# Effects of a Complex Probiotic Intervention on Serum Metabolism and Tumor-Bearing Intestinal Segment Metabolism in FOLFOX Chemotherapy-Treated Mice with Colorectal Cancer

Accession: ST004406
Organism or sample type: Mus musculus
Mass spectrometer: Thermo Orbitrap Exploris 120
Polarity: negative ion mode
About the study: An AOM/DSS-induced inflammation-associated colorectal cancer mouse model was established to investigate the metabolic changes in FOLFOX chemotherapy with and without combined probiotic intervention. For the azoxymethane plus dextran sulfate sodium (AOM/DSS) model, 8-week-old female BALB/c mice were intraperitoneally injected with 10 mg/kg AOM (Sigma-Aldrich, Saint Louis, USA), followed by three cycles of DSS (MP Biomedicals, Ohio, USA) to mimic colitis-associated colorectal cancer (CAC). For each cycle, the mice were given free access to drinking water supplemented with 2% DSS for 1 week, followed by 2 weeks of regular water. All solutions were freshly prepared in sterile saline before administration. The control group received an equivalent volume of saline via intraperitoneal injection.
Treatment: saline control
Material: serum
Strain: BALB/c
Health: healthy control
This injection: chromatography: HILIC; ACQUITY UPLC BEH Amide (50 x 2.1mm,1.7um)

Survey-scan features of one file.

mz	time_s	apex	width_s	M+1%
387.106	172	1.8e5	4	-
934.026	172	1.5e5	3	-
381.083	172	1.1e5	4	-
307.262	172	7.8e4	5	-
329.247	172	7.2e4	7	-
163.060	172	7.2e4	12	-
179.038	172	6.3e4	6	-
239.060	172	5.7e4	11	-
874.091	173	1.8e6	3	-
624.063	173	1.8e6	3	-
286.059	173	8.0e5	4	-
521.032	173	5.4e5	3	-
501.045	173	5.2e5	3	-
411.981	173	4.6e5	3	-
771.058	173	4.6e5	3	-
626.059	173	4.3e5	3	-
896.073	173	3.8e5	3	-
537.003	173	3.5e5	3	-
787.030	173	3.3e5	3	-
646.045	173	3.2e5	3	-
662.015	173	2.8e5	3	-
912.044	173	2.6e5	3	-
474.107	173	1.8e5	3	-
266.017	173	1.8e5	4	-
773.055	173	1.6e5	3	-
914.043	173	1.2e5	3	-
617.131	173	1.1e5	3	-
379.067	173	1.0e5	5	-
233.056	173	9.8e4	5	-
331.081	173	9.7e4	7	-
364.091	173	9.5e4	7	-
523.028	173	9.4e4	3	-
80.965	173	7.1e4	3	-
212.034	173	6.9e4	3	-
707.023	173	4.4e4	5	-
332.078	174	1.7e6	3	29
125.006	174	1.4e6	5	-
95.013	174	1.2e6	5	-
492.118	174	1.1e6	5	16
555.152	174	8.2e5	5	21
